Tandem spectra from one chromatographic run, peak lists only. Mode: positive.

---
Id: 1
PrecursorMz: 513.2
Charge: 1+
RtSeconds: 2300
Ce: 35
mz: [173.0,175.2,201.2,203.0,211.2,213.1,230.9,235.1,246.9,265.2,286.2,289.0,351.1,355.2,357.3,391.2,392.2,394.0,395.6,427.5,441.3,451.3,453.4,469.4,477.1,481.3,495.2,496.3]
I: [5,2,6,5,7,9,10,3,33,85,3,3,3,4,6,6,4,3,3,6,3,11,4,94,54,3,100,4]

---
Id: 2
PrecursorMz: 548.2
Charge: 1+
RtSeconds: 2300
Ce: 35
mz: [247.1,249.0,264.5,265.2,309.4,373.0,385.3,386.2,401.0,428.3,457.5,458.3,476.4,477.1,495.0,512.4,513.0,529.2,530.3,531.1]
I: [4,1,2,19,2,1,3,1,1,1,1,1,1,8,72,22,100,1,11,3]

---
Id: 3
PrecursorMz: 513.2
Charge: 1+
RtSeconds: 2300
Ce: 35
mz: [247.0,248.0,265.1,266.2,306.8,323.2,329.3,347.3,357.4,371.2,412.5,413.4,428.4,432.6,434.7,435.4,451.2,453.2,455.4,469.3,470.4,478.1,480.2,485.0,496.1,497.4,499.5,504.9]
I: [4,3,4,6,2,1,2,2,1,14,2,5,2,2,2,4,1,100,25,3,8,9,1,1,20,51,1,1]

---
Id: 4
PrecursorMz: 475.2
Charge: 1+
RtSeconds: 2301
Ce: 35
mz: [226.9,233.1,254.2,282.2,293.5,295.3,307.1,308.3,309.1,311.5,312.3,313.2,325.2,331.2,340.4,353.7,355.2,379.0,384.9,405.2,418.3,421.3,429.3,431.3,439.3,447.3,456.1,457.2]
I: [3,3,5,5,3,6,3,9,4,5,8,9,6,16,4,14,8,5,6,3,19,8,10,70,5,17,8,100]

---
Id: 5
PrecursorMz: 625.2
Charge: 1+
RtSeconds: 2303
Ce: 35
mz: [385.1,439.3,479.2,487.2,505.2,511.2,529.2,541.1,553.2,559.2,571.2,589.2,607.1]
I: [1,1,2,38,10,4,4,13,5,14,8,33,100]

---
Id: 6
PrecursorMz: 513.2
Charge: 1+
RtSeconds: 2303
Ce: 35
mz: [213.0,230.1,231.0,247.1,265.0,266.1,329.1,336.4,338.5,353.0,371.3,413.3,417.5,435.1,436.6,437.3,439.1,440.5,453.3,455.3,469.4,470.3,478.3,479.4,486.7,496.2,497.2,504.9]
I: [3,2,2,3,5,13,2,2,2,5,15,4,2,9,2,7,2,4,89,28,5,17,4,5,2,25,100,3]

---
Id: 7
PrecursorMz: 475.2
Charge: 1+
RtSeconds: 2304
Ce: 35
mz: [262.0,285.1,295.2,296.4,313.2,329.4,331.3,335.8,353.1,355.1,362.3,367.1,373.2,375.4,376.2,386.3,398.4,399.1,413.4,415.1,431.3,432.3,439.4,447.1,456.6,457.3,461.0,466.0]
I: [5,4,21,6,12,5,4,6,6,19,8,11,5,4,4,5,4,7,4,7,94,9,11,5,23,100,16,4]

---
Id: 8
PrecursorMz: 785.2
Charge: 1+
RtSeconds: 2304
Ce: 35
mz: [257.1,302.0,317.1,356.1,359.2,383.1,425.1,443.2,461.2,479.2,503.3,528.4,605.2,622.9,665.2,676.3,684.2,749.2,766.3,767.2,777.0]
I: [1,2,100,1,10,2,2,2,3,86,1,2,11,23,1,2,1,1,3,5,1]

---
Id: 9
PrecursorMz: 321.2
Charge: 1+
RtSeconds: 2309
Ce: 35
mz: [114.0,115.0,128.0,129.0,177.1,190.0,247.1,248.2,265.1,273.1,290.2,304.3]
I: [3,3,19,20,4,4,40,9,32,1,31,100]

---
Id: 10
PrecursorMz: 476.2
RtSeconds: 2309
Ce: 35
mz: [161.1,168.0,193.0,202.7,221.1,248.5,254.3,274.2,282.4,296.1,313.0,314.4,329.0,345.2,347.1,356.3,359.3,380.3,404.1,412.2,417.0,421.5,430.8,432.2,453.0,457.4,458.3,467.9]
I: [24,3,100,3,22,3,4,5,3,3,6,10,12,3,7,3,8,4,4,4,33,4,7,10,4,14,21,3]

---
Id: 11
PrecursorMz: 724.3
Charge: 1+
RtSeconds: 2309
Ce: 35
mz: [217.1,274.1,308.2,311.1,329.1,364.1,383.3,440.1,458.2,476.0,595.2,688.2,705.4,706.2]
I: [7,2,3,9,30,4,3,7,100,2,2,2,2,5]

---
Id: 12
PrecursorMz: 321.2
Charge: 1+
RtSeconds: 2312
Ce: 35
mz: [114.0,115.0,127.9,129.0,177.0,190.1,247.1,248.2,265.2,290.1,303.0,304.2]
I: [3,2,18,20,6,4,40,8,27,30,1,100]

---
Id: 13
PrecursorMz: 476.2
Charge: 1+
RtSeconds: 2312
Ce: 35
mz: [132.9,160.9,193.1,212.1,221.1,229.0,244.3,266.1,296.1,301.3,311.4,313.5,329.2,347.0,350.0,355.3,391.1,395.2,404.4,410.2,417.1,422.7,429.9,432.3,457.6,458.3,459.2]
I: [1,23,100,2,14,1,2,2,1,2,1,1,5,7,1,3,4,2,2,2,14,1,1,3,3,16,1]

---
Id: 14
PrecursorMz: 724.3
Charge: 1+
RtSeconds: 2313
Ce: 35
mz: [217.0,274.0,293.8,308.2,311.2,312.1,329.1,364.1,383.2,440.2,458.1,476.2,561.1,595.2,688.3,705.6,706.3]
I: [6,3,1,3,12,1,27,3,2,8,100,1,1,2,1,4,5]

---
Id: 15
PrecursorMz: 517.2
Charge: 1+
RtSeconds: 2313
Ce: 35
mz: [251.2,269.1,308.3,310.1,311.3,334.2,347.3,354.3,355.4,373.2,397.2,405.2,411.3,415.3,431.3,435.6,437.2,448.4,455.4,456.8,459.1,459.7,464.9,472.1,473.2,499.1,499.9,507.6]
I: [29,18,4,21,7,11,4,5,13,9,6,4,15,5,8,9,6,8,27,4,17,6,5,9,97,100,11,12]

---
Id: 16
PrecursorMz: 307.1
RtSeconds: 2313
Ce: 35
mz: [114.0,115.0,121.9,127.0,144.8,162.9,175.1,177.0,185.1,187.0,203.1,205.0,245.1,247.2,260.3,261.1,265.0,270.9,289.0,290.2]
I: [1,1,2,5,4,5,3,2,1,2,3,15,2,1,2,15,1,5,100,12]

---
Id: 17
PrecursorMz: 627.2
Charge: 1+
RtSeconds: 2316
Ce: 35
mz: [319.0,332.2,343.2,361.1,423.5,425.2,446.3,447.1,463.2,465.0,480.3,481.1,488.2,489.3,505.0,506.2,507.2,542.2,543.2,560.2,573.2,590.6,591.2,593.9,608.2,609.2,610.3,615.2]
I: [58,8,7,30,11,9,15,16,54,94,24,68,14,10,14,21,7,14,8,10,8,36,29,11,100,63,7,15]

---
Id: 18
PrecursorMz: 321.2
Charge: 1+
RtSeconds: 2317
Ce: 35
mz: [113.9,115.0,128.0,129.0,177.0,190.1,247.1,248.2,265.1,290.2,304.2]
I: [3,3,18,20,5,4,39,9,28,33,100]

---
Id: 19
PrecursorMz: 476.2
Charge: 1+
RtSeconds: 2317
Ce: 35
mz: [161.0,193.0,203.2,221.1,288.4,311.2,314.2,329.2,347.2,356.1,363.1,372.1,410.3,417.2,431.6,432.3,439.0,440.0,457.6,458.3]
I: [19,100,1,11,1,1,1,5,2,1,1,1,1,14,3,5,2,4,5,17]

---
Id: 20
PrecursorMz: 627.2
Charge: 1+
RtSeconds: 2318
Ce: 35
mz: [217.3,304.2,339.3,362.4,387.6,438.2,442.3,448.3,460.4,463.7,464.4,466.3,481.0,481.8,513.3,522.1,524.5,546.5,551.2,556.5,574.2,584.2,592.4,593.5,594.6,609.7,610.4,620.6]
I: [14,17,12,12,15,20,18,23,16,26,20,100,26,17,24,15,56,39,22,11,30,20,44,13,45,78,66,22]

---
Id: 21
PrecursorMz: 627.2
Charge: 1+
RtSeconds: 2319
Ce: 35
mz: [273.1,281.2,301.1,315.2,319.0,361.1,385.2,407.3,417.3,425.2,429.3,443.1,447.2,463.1,464.6,465.2,480.4,481.1,487.3,488.2,489.2,505.1,507.1,573.1,590.4,591.1,608.3,609.2]
I: [11,9,6,10,67,37,13,8,7,16,12,6,25,77,26,99,23,100,6,14,18,24,19,12,20,28,42,37]

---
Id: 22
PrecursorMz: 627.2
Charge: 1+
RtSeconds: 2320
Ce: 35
mz: [177.1,265.2,332.2,334.2,360.2,362.0,405.3,414.2,415.5,426.4,430.5,456.2,466.3,481.5,482.1,483.9,488.4,495.2,498.4,506.3,524.3,542.2,553.0,585.4,592.0,604.9,610.3,616.3]
I: [11,9,11,9,13,24,8,8,11,9,15,19,98,16,10,17,9,10,13,45,47,18,10,22,14,18,100,14]

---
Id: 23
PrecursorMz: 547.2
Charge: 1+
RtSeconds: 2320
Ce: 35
mz: [175.0,193.1,204.9,223.1,240.9,296.5,298.9,307.0,309.4,319.3,367.1,384.4,385.3,393.2,395.8,415.1,427.2,485.9,487.2,493.2,499.0,501.1,510.2,511.1,528.6,529.2,535.7,537.5]
I: [5,7,12,81,23,6,5,30,14,7,8,14,30,6,5,7,10,5,10,20,73,6,13,17,53,100,14,11]

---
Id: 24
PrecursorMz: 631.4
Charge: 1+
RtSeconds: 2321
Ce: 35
mz: [201.0,212.9,219.2,284.1,288.2,300.0,312.2,314.1,330.1,348.1,350.2,353.2,368.2,385.4,387.2,395.2,401.2,413.2,419.2,454.1,466.1,472.4,482.2,500.2,514.2,585.3,595.3,613.3]
I: [17,11,13,16,18,7,6,8,17,24,5,17,6,14,5,14,35,85,31,6,11,15,57,95,6,8,27,100]

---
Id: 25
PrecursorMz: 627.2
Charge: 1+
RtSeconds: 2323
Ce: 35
mz: [273.1,297.2,301.0,315.0,319.1,343.2,361.0,385.0,407.2,416.1,425.1,427.1,429.1,445.0,447.1,463.1,465.2,480.9,488.1,489.1,504.9,507.0,555.2,573.0,590.9,608.3,609.0,617.6]
I: [4,4,5,4,59,7,27,8,6,5,12,5,4,6,21,70,100,92,4,6,22,9,8,12,34,17,33,4]

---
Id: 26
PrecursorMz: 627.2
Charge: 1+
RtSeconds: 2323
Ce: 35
mz: [246.1,298.3,330.3,334.1,344.2,349.3,362.2,372.2,380.4,403.2,404.1,425.1,466.3,472.4,488.4,490.2,506.2,508.3,523.7,524.4,542.3,560.4,574.4,584.5,592.1,593.7,598.2,610.3]
I: [5,6,7,4,6,4,27,6,5,5,8,11,100,8,5,6,54,12,21,91,54,5,5,30,5,15,5,36]

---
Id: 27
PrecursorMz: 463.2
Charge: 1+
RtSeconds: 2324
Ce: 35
mz: [261.2,279.1,297.1,301.1,313.2,325.1,329.2,331.2,332.5,339.3,343.3,349.3,366.8,374.1,385.2,388.3,397.1,401.2,407.5,413.3,417.0,418.5,419.5,422.1,427.2,435.4,445.3,446.3]
I: [5,6,14,11,9,7,9,6,5,8,24,5,9,5,83,17,14,5,7,5,20,21,14,5,34,6,100,6]

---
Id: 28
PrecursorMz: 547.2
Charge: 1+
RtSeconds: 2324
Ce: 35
mz: [175.1,193.0,205.0,223.0,240.9,244.5,289.0,296.3,306.8,367.3,384.4,385.1,402.9,409.2,413.7,414.5,415.1,457.2,489.9,493.0,499.0,501.1,510.5,511.2,529.0,536.2,538.6,540.5]
I: [5,4,13,52,14,2,5,3,15,3,3,7,6,3,4,3,4,4,3,16,71,3,7,11,100,3,5,3]

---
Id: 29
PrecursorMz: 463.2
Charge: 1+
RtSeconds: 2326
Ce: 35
mz: [166.2,177.1,215.1,218.9,251.1,272.4,285.0,297.1,301.1,313.1,320.3,324.8,331.2,343.2,348.8,358.3,367.2,381.2,385.2,398.3,409.1,415.1,417.1,419.1,427.1,431.2,434.5,445.2]
I: [14,10,9,11,6,6,14,55,33,21,12,33,16,25,6,7,10,6,73,6,8,27,18,15,16,8,10,100]

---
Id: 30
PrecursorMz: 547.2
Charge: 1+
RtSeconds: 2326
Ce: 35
mz: [156.9,163.0,172.1,175.1,187.1,193.2,205.1,223.1,240.9,307.0,309.4,374.3,384.3,385.4,416.2,430.1,471.6,477.0,486.7,493.1,499.1,501.2,502.3,510.4,511.1,529.0,535.1,539.5]
I: [3,3,3,5,5,10,11,71,15,31,5,4,4,6,4,4,3,3,3,14,90,10,3,8,31,100,8,3]

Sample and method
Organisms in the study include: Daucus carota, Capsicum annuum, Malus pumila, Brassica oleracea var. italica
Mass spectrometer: LTQ-FT (Thermo Fisher Scientific)
Sample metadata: tissue: peeled fruit; isolate: KDRI2022_SE62_KP011; organism: Citrus sinensis
Study: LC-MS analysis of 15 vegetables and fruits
